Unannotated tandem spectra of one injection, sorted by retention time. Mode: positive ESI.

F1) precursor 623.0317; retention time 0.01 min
# mass/charge;Relative intensity
99.989;92
229.926;113
267.939;76
269.939;80
311.950;111
312.943;87
351.958;154
353.950;115
393.970;128
394.962;101
412.984;118
413.987;121
415.972;196
455.990;198
475.997;127
477.987;488
540.005;999
558.018;350
602.026;148
623.031;593

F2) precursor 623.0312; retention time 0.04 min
# mass/charge;Relative intensity
331.956;114
332.932;163
351.957;169
378.955;155
393.968;126
395.977;116
413.974;86
415.974;375
455.985;171
475.988;163
477.988;367
540.004;999
541.005;112
558.016;304
590.768;139
620.923;90
621.490;149
623.032;879

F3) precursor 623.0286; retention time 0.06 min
# mass/charge;Relative intensity
168.981;160
185.951;158
311.950;154
353.958;137
393.962;371
404.893;137
411.998;133
413.980;103
414.012;116
415.972;103
452.934;135
455.991;232
474.870;135
475.996;285
477.993;137
540.006;999
540.072;148
541.009;131
558.017;143
559.003;158
606.580;143
623.031;750

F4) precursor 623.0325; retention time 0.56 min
# mass/charge;Relative intensity
148.064;109
246.988;152
248.123;106
248.922;109
269.936;220
290.003;108
290.061;117
291.943;154
292.307;116
327.964;126
331.953;164
351.959;243
391.968;106
393.975;270
413.978;151
455.985;261
457.990;116
475.993;261
477.987;549
540.004;999
558.017;475
623.032;919

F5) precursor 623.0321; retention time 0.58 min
# mass/charge;Relative intensity
145.996;115
186.966;218
190.980;134
267.936;128
269.931;114
286.931;137
289.955;231
331.955;156
373.960;132
393.970;310
416.969;156
476.088;163
477.987;293
504.288;125
540.007;708
541.008;286
541.070;160
554.263;115
558.018;325
578.010;119
602.021;123
623.031;999

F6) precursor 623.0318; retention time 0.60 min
# mass/charge;Relative intensity
204.988;129
224.917;127
227.923;124
289.938;153
290.929;151
329.957;154
331.953;266
351.951;191
353.959;131
373.975;104
391.971;104
393.970;342
413.978;116
455.981;272
475.994;231
477.995;521
520.008;129
540.007;999
540.096;121
541.015;99
558.012;575
623.034;902

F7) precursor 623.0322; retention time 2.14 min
# mass/charge;Relative intensity
123.993;163
125.993;168
145.958;157
288.993;171
331.959;264
353.950;213
354.936;173
393.971;224
395.962;173
413.981;205
421.891;160
455.984;341
475.999;272
477.985;464
494.009;213
530.003;160
540.007;802
558.015;903
577.241;173
591.164;184
602.055;168
623.030;999

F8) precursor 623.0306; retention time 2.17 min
# mass/charge;Relative intensity
269.924;152
289.935;138
331.951;169
333.954;182
351.955;163
352.027;129
353.950;267
387.982;129
393.969;152
413.981;449
415.971;258
416.971;154
455.982;129
475.988;133
477.986;277
478.976;203
540.007;728
541.008;218
558.017;254
594.858;163
611.785;133
623.029;999

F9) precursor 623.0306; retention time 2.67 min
# mass/charge;Relative intensity
149.950;113
168.006;114
206.046;123
235.998;116
245.935;149
248.907;128
309.945;109
328.004;111
353.954;153
413.978;179
415.972;142
455.986;186
457.972;121
458.957;114
475.989;137
477.991;390
496.001;139
520.005;146
540.007;999
558.010;192
579.354;135
623.032;927

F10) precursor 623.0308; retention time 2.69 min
# mass/charge;Relative intensity
168.004;229
173.078;222
190.981;212
215.018;219
258.944;209
291.003;199
292.918;222
296.964;199
327.349;239
351.986;203
360.193;199
393.962;262
395.965;286
413.971;242
455.989;498
456.070;226
475.986;265
477.989;571
540.010;999
541.018;236
621.314;212
623.031;760

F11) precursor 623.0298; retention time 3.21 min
# mass/charge;Relative intensity
194.926;165
268.942;158
289.940;230
293.058;151
328.112;174
331.955;191
359.157;151
365.825;177
393.968;256
415.970;335
435.979;268
455.982;167
457.985;332
458.974;153
475.987;330
477.990;483
540.004;786
544.433;179
547.698;151
558.011;595
559.030;172
623.033;999

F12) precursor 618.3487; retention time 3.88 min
# mass/charge;Relative intensity
61.887;337
86.096;319
131.002;337
149.012;397
185.136;367
191.156;475
217.081;355
244.983;373
245.108;999
258.190;385
290.924;391
291.937;319
342.128;331
354.935;325
391.982;373
435.992;457
455.990;391
477.984;716
484.278;379
529.957;373
540.008;921
603.363;457

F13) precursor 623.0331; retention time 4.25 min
# mass/charge;Relative intensity
175.122;150
247.929;143
253.978;143
276.116;157
291.950;201
328.731;145
331.957;167
333.949;266
350.827;140
353.952;273
393.966;172
413.988;160
415.978;196
450.990;174
455.981;140
475.988;278
477.992;281
540.007;830
540.243;184
541.021;213
558.016;520
623.030;999

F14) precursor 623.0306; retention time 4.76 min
# mass/charge;Relative intensity
84.042;199
125.994;276
130.997;207
206.974;187
217.849;187
227.021;225
236.918;222
247.930;196
290.923;267
330.016;193
373.972;202
391.974;205
393.970;234
413.987;225
415.976;685
455.988;445
475.987;341
477.986;649
540.006;759
541.004;385
558.010;382
623.029;999

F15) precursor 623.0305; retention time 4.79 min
# mass/charge;Relative intensity
127.827;147
129.055;158
149.017;144
244.296;158
287.945;203
289.940;216
331.953;284
351.956;162
373.960;230
393.967;187
413.981;250
415.970;230
455.986;192
456.016;212
476.003;304
477.981;377
540.006;749
541.000;194
541.653;167
558.015;401
572.998;147
623.030;999

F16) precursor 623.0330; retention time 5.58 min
# mass/charge;Relative intensity
209.944;180
213.040;129
289.943;146
290.932;131
354.931;195
391.979;146
409.165;168
415.979;219
421.226;137
422.238;137
455.993;204
457.981;290
475.995;182
477.989;297
506.370;160
540.007;399
541.035;137
545.073;133
558.015;191
620.420;126
621.418;999
623.033;734

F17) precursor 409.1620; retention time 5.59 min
# mass/charge;Relative intensity
95.087;71
115.032;51
130.064;49
134.972;42
137.131;48
140.147;65
154.161;69
164.928;41
177.166;51
184.074;44
186.021;59
197.189;56
202.107;39
211.011;51
233.190;65
237.031;76
238.978;57
248.806;56
289.105;114
308.205;39
313.208;44
409.160;999

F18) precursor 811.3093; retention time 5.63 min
# mass/charge;Relative intensity
132.961;26
232.023;31
291.118;28
304.944;42
330.117;25
355.279;25
387.183;25
409.160;192
410.167;64
411.163;26
423.321;25
425.136;999
425.258;64
425.922;27
426.139;223
427.134;136
428.140;44
429.147;31
429.186;27
526.658;25
726.480;30
795.675;28

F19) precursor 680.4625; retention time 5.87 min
# mass/charge;Relative intensity
164.923;165
250.131;220
251.104;198
252.147;228
265.064;176
289.192;165
322.198;198
349.013;187
359.217;209
379.830;202
409.144;224
410.162;176
451.079;187
454.035;213
473.131;187
500.665;173
500.701;187
509.031;165
588.075;176
603.080;209
648.002;224
680.460;999

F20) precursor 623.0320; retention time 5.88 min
# mass/charge;Relative intensity
99.997;232
186.968;253
207.057;261
284.690;253
289.936;402
291.930;228
309.089;240
388.957;240
392.037;274
413.981;282
416.959;398
456.053;236
477.989;236
478.989;236
484.676;232
519.566;307
525.172;265
527.010;290
540.010;924
541.016;427
558.022;688
623.035;999

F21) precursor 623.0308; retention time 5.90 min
# mass/charge;Relative intensity
267.941;210
295.063;230
309.949;213
314.050;241
321.081;224
331.954;280
333.012;227
353.960;241
391.978;280
393.969;430
413.972;280
417.002;234
442.494;210
455.980;318
466.199;227
476.062;244
477.993;349
539.924;301
540.005;999
541.006;266
558.009;381
623.034;810

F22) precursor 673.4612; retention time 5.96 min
# mass/charge;Relative intensity
117.092;92
122.101;98
136.025;119
140.070;81
175.127;96
187.211;75
249.173;77
297.328;91
317.215;99
319.223;88
321.174;84
329.236;81
337.241;112
338.183;75
341.207;564
342.212;323
359.217;999
360.218;352
361.219;95
368.114;94
377.977;81
451.108;82

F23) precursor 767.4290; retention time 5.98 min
# mass/charge;Relative intensity
133.068;95
269.069;89
335.215;143
337.235;102
359.251;113
363.866;122
379.148;117
394.039;113
399.213;120
409.160;91
428.383;104
435.124;130
436.240;104
449.143;93
453.186;999
454.234;128
499.385;113
558.150;95
593.303;91
615.276;93
627.023;100
627.520;96

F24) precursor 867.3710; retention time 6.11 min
# mass/charge;Relative intensity
206.940;35
326.928;39
354.781;37
393.310;36
437.191;125
438.199;53
450.033;43
451.280;46
453.167;999
453.274;32
454.035;30
454.170;208
454.244;39
455.165;116
457.039;36
457.175;29
505.239;29
511.114;37
597.105;35
612.898;31
705.044;35
777.075;29

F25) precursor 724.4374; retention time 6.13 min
# mass/charge;Relative intensity
131.034;94
157.082;79
227.075;79
231.076;81
313.325;122
327.097;84
368.701;100
372.156;89
415.208;97
431.083;92
437.192;999
437.259;100
438.200;499
439.186;173
440.210;87
450.994;82
511.120;118
544.020;82
592.756;91
705.028;81
710.040;128
722.121;82

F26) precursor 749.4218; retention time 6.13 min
# mass/charge;Relative intensity
108.092;64
119.082;47
184.074;49
190.917;52
266.007;54
316.192;79
322.351;49
335.231;54
352.184;53
374.972;60
437.193;999
438.197;545
439.195;121
449.134;49
461.221;50
465.200;62
481.098;59
486.687;52
508.815;64
585.206;55
605.534;54
623.022;60

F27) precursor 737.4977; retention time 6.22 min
# mass/charge;Relative intensity
116.041;115
164.008;132
204.081;101
233.160;111
284.187;101
320.185;197
321.195;124
355.193;101
357.279;101
367.774;118
421.854;101
431.813;105
437.191;999
438.135;149
438.194;363
517.194;120
525.281;120
551.258;99
622.129;130
645.206;132
734.561;101
737.503;458

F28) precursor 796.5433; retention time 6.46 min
# mass/charge;Relative intensity
100.947;226
138.131;195
184.080;256
185.163;191
222.924;222
232.951;172
324.195;165
367.147;245
403.706;226
438.194;180
465.037;172
475.091;184
486.064;191
536.360;165
593.128;210
614.557;168
686.035;168
705.044;191
709.320;214
717.182;203
762.404;188
796.549;999

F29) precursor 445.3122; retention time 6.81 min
# mass/charge;Relative intensity
115.034;132
145.831;96
149.019;143
161.056;83
166.980;109
170.964;73
171.201;141
203.026;122
229.993;117
259.062;102
259.178;96
260.116;117
273.144;107
291.196;145
298.240;126
313.163;96
324.775;68
328.140;92
363.145;85
429.281;79
443.352;113
445.310;999

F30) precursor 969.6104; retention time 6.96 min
# mass/charge;Relative intensity
113.039;56
171.141;56
172.136;78
213.073;70
217.084;77
293.130;73
302.308;65
319.220;70
321.128;53
359.268;74
381.269;61
496.533;55
527.325;55
580.810;72
640.942;60
673.051;96
673.378;999
674.382;539
675.088;60
675.393;186
679.812;55
695.369;70

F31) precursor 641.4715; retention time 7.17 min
# mass/charge;Relative intensity
91.053;42
181.064;45
218.107;38
242.285;86
282.033;38
299.165;40
309.190;55
321.249;38
340.201;40
341.206;79
342.128;41
343.221;999
344.225;268
344.276;42
345.233;117
346.247;78
348.229;43
355.253;48
399.257;39
469.191;48
556.845;38
570.085;39

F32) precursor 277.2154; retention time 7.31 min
# mass/charge;Relative intensity
79.942;78
93.034;120
93.055;55
101.017;79
121.028;335
122.037;83
146.066;60
147.043;53
147.067;66
149.024;999
149.056;79
149.823;41
150.025;78
167.039;70
171.037;74
175.056;60
176.065;74
202.084;130
217.101;59
275.182;37

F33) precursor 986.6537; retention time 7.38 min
# mass/charge;Relative intensity
147.065;50
155.016;57
310.312;58
317.201;48
319.227;56
341.304;671
342.310;103
359.270;41
381.211;54
422.278;76
457.362;41
464.310;250
465.321;112
478.288;63
481.273;46
482.324;999
482.536;46
483.328;316
484.326;57
488.329;53
527.314;45
527.362;45

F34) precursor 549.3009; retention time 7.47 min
# mass/charge;Relative intensity
84.079;64
104.990;183
138.126;64
147.005;57
149.022;100
165.105;68
215.100;58
233.117;105
245.142;77
252.090;64
256.108;52
260.116;62
298.000;70
338.220;54
351.144;89
379.169;999
380.174;147
381.176;64
407.204;52
488.281;67
547.331;57
549.303;111

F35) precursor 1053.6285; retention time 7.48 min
# mass/charge;Relative intensity
283.876;64
371.305;47
379.168;140
391.026;52
527.320;68
529.262;57
544.317;64
546.353;106
547.480;48
548.341;59
549.299;999
549.372;73
550.306;299
550.894;67
551.307;78
552.302;61
562.295;57
569.198;52
581.912;54
647.319;66
755.193;51
767.077;51

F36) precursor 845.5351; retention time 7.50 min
# mass/charge;Relative intensity
163.098;159
184.075;175
263.097;116
272.107;109
284.878;120
317.122;114
339.168;105
341.201;128
377.266;107
379.171;483
380.172;184
506.008;109
527.315;114
545.299;134
547.382;130
549.301;999
549.351;134
550.304;312
551.299;124
551.356;128
553.389;111
807.997;188

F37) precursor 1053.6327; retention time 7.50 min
# mass/charge;Relative intensity
317.119;85
334.134;87
379.173;216
379.211;110
433.935;69
527.308;108
529.344;89
540.867;71
543.275;89
546.346;216
547.355;85
549.301;999
549.369;91
549.421;94
550.300;210
551.324;89
602.119;71
620.326;87
640.192;72
747.331;71
899.454;92
1039.035;75

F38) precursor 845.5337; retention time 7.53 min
# mass/charge;Relative intensity
155.014;119
184.075;174
185.087;105
208.002;94
241.739;90
313.145;98
379.170;347
397.388;96
527.313;180
544.275;94
549.301;999
549.405;125
549.724;115
550.298;277
561.288;180
666.485;100
722.473;105
723.307;94
727.553;140
799.499;109
800.983;92
807.995;135

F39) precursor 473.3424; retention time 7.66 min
# mass/charge;Relative intensity
110.927;88
131.968;130
132.051;116
132.131;102
139.072;110
177.111;126
184.072;86
189.125;94
213.110;88
242.284;106
262.942;100
277.227;86
296.328;84
306.174;86
349.184;94
351.140;98
355.212;96
359.247;88
416.110;98
429.146;100
457.328;104
473.346;999

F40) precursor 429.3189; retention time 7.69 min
# mass/charge;Relative intensity
124.123;74
126.122;74
133.062;88
144.078;63
151.101;61
154.065;84
169.087;60
202.110;85
211.078;82
243.300;68
301.120;82
309.299;103
324.320;82
338.337;79
357.046;74
366.308;68
366.418;80
373.219;93
391.321;108
411.149;80
427.294;63
429.319;999

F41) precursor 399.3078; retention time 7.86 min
# mass/charge;Relative intensity
95.087;130
109.101;48
119.088;96
125.104;87
149.097;105
150.030;120
158.023;60
161.126;87
183.118;79
184.072;67
196.057;69
209.127;69
217.172;58
244.100;63
260.248;77
283.306;77
319.197;79
326.192;77
342.217;62
343.225;130
397.214;58
399.308;999

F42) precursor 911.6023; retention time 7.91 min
# mass/charge;Relative intensity
168.071;87
200.857;78
211.124;98
263.094;94
339.296;86
368.289;98
372.206;100
425.258;91
438.223;97
441.237;79
471.278;110
486.292;78
505.382;105
519.154;78
528.275;89
553.333;999
553.429;113
554.344;241
555.342;151
795.614;86
822.470;98
909.550;119

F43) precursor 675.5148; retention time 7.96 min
# mass/charge;Relative intensity
77.906;103
119.095;107
214.153;98
216.926;94
266.879;96
319.111;99
319.215;96
321.240;999
322.252;222
323.247;142
349.273;89
357.189;88
377.267;379
378.271;98
379.275;98
381.260;127
395.244;88
438.340;89
457.056;111
533.464;101
575.320;141
613.395;104

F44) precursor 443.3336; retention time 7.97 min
# mass/charge;Relative intensity
81.077;151
111.114;98
115.105;93
134.930;65
190.130;96
202.104;92
203.063;86
210.997;65
220.997;65
226.126;68
246.158;82
253.190;89
268.991;100
285.183;86
303.142;64
309.278;76
340.322;67
353.225;65
355.320;73
399.257;104
440.427;86
443.336;999

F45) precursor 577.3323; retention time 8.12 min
# mass/charge;Relative intensity
104.994;62
149.017;161
173.018;67
215.101;56
234.132;72
243.133;59
261.145;150
292.232;55
309.194;60
365.243;55
377.154;60
379.170;999
380.171;176
381.178;56
407.202;290
408.202;164
409.219;153
506.585;51
518.370;63
574.646;64
575.411;79
577.336;135

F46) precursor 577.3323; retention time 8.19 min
# mass/charge;Relative intensity
92.055;131
104.105;96
111.109;137
149.019;137
194.114;165
194.174;131
215.100;102
233.110;186
279.216;102
307.110;102
320.189;114
335.298;108
379.171;999
380.169;151
381.171;102
391.298;121
395.346;131
407.201;392
408.202;149
409.224;153
464.180;127
575.402;114

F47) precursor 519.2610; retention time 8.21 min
# mass/charge;Relative intensity
95.087;119
136.053;125
157.085;91
173.058;145
208.033;106
209.081;85
233.078;159
242.278;113
251.056;87
270.281;96
307.109;117
372.164;87
377.058;89
381.867;130
406.350;89
409.096;83
419.274;111
437.333;100
472.314;96
482.159;91
517.317;87
519.262;999

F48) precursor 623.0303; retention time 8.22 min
# mass/charge;Relative intensity
125.991;547
168.966;241
265.268;258
270.961;275
281.843;228
292.198;310
298.838;250
323.244;228
331.980;284
353.962;318
393.968;564
415.968;314
431.983;228
449.227;293
457.991;233
477.985;448
540.003;904
541.085;228
541.621;396
558.003;473
558.169;258
623.029;999

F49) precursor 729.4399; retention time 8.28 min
# mass/charge;Relative intensity
164.153;74
182.161;67
184.075;178
239.161;87
260.171;47
313.353;103
315.104;232
333.114;70
334.069;49
385.188;47
385.218;57
395.284;53
404.285;44
437.324;247
438.327;130
531.273;145
536.503;46
559.304;70
583.378;133
591.534;60
683.455;44
729.437;999

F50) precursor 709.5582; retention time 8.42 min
# mass/charge;Relative intensity
111.043;17
143.138;18
184.074;54
193.085;28
199.167;20
205.840;17
245.123;18
293.120;25
339.365;19
350.284;20
353.266;999
354.270;169
354.318;18
355.275;64
356.281;19
378.189;18
378.335;31
379.283;798
380.285;227
381.291;37
383.759;19
565.524;19

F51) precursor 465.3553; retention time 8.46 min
# mass/charge;Relative intensity
128.110;122
136.062;122
182.065;124
193.126;115
216.127;131
221.109;131
233.169;115
235.131;115
253.120;110
257.057;101
267.263;138
285.190;120
310.317;127
311.298;113
316.181;147
367.332;120
368.348;182
368.403;120
463.247;129
463.317;104
463.426;124
465.354;999

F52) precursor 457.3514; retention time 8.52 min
# mass/charge;Relative intensity
109.966;92
124.095;121
125.131;103
180.137;83
190.034;118
215.181;105
220.040;99
250.159;83
267.162;94
283.186;105
284.298;72
297.221;99
327.234;68
334.269;114
378.313;83
381.141;66
392.328;75
403.350;97
439.310;81
454.395;79
455.323;72
457.351;999

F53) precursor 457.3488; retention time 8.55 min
# mass/charge;Relative intensity
93.071;66
98.923;65
110.072;80
118.101;88
128.056;108
133.859;80
147.123;85
168.081;65
203.174;63
231.221;68
242.739;100
275.201;103
315.256;69
315.288;71
319.196;82
341.301;72
391.266;69
401.265;63
415.205;66
415.331;95
419.828;89
457.348;999

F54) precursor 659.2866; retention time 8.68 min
# mass/charge;Relative intensity
109.103;117
126.051;130
135.090;120
200.978;101
245.123;122
260.161;103
266.941;105
269.875;113
323.194;99
333.985;126
350.670;136
379.288;101
470.113;97
495.280;107
521.461;138
551.323;126
583.246;120
607.412;151
638.297;92
639.407;115
657.371;109
659.283;999

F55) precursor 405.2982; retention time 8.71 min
# mass/charge;Relative intensity
104.113;572
109.065;452
119.080;538
121.064;478
124.086;470
135.113;341
181.160;333
182.082;333
184.078;999
185.144;410
213.159;384
228.079;487
230.925;350
246.023;504
264.272;871
284.267;384
288.246;427
331.201;435
344.256;444
355.237;606
403.328;623
403.370;640

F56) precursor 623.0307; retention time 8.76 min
# mass/charge;Relative intensity
60.936;653
184.066;516
197.128;572
219.124;572
264.270;983
278.167;508
292.919;467
339.281;548
354.276;467
364.188;467
391.243;459
394.008;475
540.022;580
604.610;524
605.552;838
609.452;483
619.064;483
619.534;491
620.428;491
621.290;822
621.426;580
623.023;999

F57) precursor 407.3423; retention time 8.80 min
# mass/charge;Relative intensity
82.069;105
86.097;98
97.065;82
115.079;96
120.080;90
143.000;73
157.025;73
159.014;87
182.086;140
182.965;89
184.075;191
186.073;80
189.003;125
192.119;80
195.095;112
227.030;79
244.184;90
253.076;77
264.270;74
265.281;95
405.296;86
407.343;999

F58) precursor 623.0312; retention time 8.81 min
# mass/charge;Relative intensity
106.048;368
121.042;269
175.137;372
184.890;339
208.972;273
264.273;481
267.955;264
332.940;264
339.295;363
393.979;316
426.366;292
475.991;320
478.001;500
497.322;273
531.345;297
539.209;269
540.004;999
558.016;504
576.458;269
620.380;292
621.410;269
623.031;758

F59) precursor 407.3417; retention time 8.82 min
# mass/charge;Relative intensity
95.085;86
114.951;58
120.087;111
121.086;73
125.002;70
156.988;77
168.912;66
169.025;72
178.120;89
184.074;117
184.169;108
185.014;71
185.075;80
195.093;70
201.035;76
205.202;64
227.042;63
264.270;116
294.319;77
312.091;61
331.389;67
407.341;999

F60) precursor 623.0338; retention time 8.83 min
# mass/charge;Relative intensity
113.033;242
184.075;242
252.269;279
264.270;570
273.141;212
283.233;242
283.265;520
293.140;225
297.050;233
313.276;266
337.267;212
360.242;225
402.732;242
409.015;329
458.289;250
459.383;212
495.094;229
588.862;233
609.481;225
619.906;275
620.482;212
623.037;999

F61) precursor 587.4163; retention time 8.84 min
# mass/charge;Relative intensity
191.156;121
225.043;115
242.869;154
278.131;113
281.139;136
285.261;111
297.276;113
313.357;117
328.292;134
345.231;109
359.175;129
421.253;243
421.312;125
422.254;119
437.300;111
439.325;113
441.325;113
486.788;134
511.352;134
584.390;269
585.379;187
587.410;999

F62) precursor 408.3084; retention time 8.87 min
# mass/charge;Relative intensity
82.006;225
95.083;228
108.041;196
119.947;210
122.059;225
126.051;214
133.064;203
159.004;278
164.105;228
182.080;314
183.086;246
184.074;999
195.094;257
197.096;260
198.763;271
199.024;214
213.095;228
249.167;196
250.176;496
264.269;903
266.168;335
406.353;239

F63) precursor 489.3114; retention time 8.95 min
# mass/charge;Relative intensity
100.075;132
102.063;99
123.109;95
135.120;107
175.095;117
206.154;120
216.949;109
228.115;126
248.841;109
287.174;97
296.334;105
300.131;95
329.315;90
363.176;99
369.354;101
372.152;109
393.349;122
405.145;117
426.230;130
487.263;113
487.362;145
489.313;999

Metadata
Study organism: Homo sapiens
Instrument: maXis
Preparation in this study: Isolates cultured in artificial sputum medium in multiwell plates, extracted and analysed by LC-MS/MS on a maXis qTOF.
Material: culture
Medium: artificial sputum medium
Data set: CF Strains ASM Media
Repository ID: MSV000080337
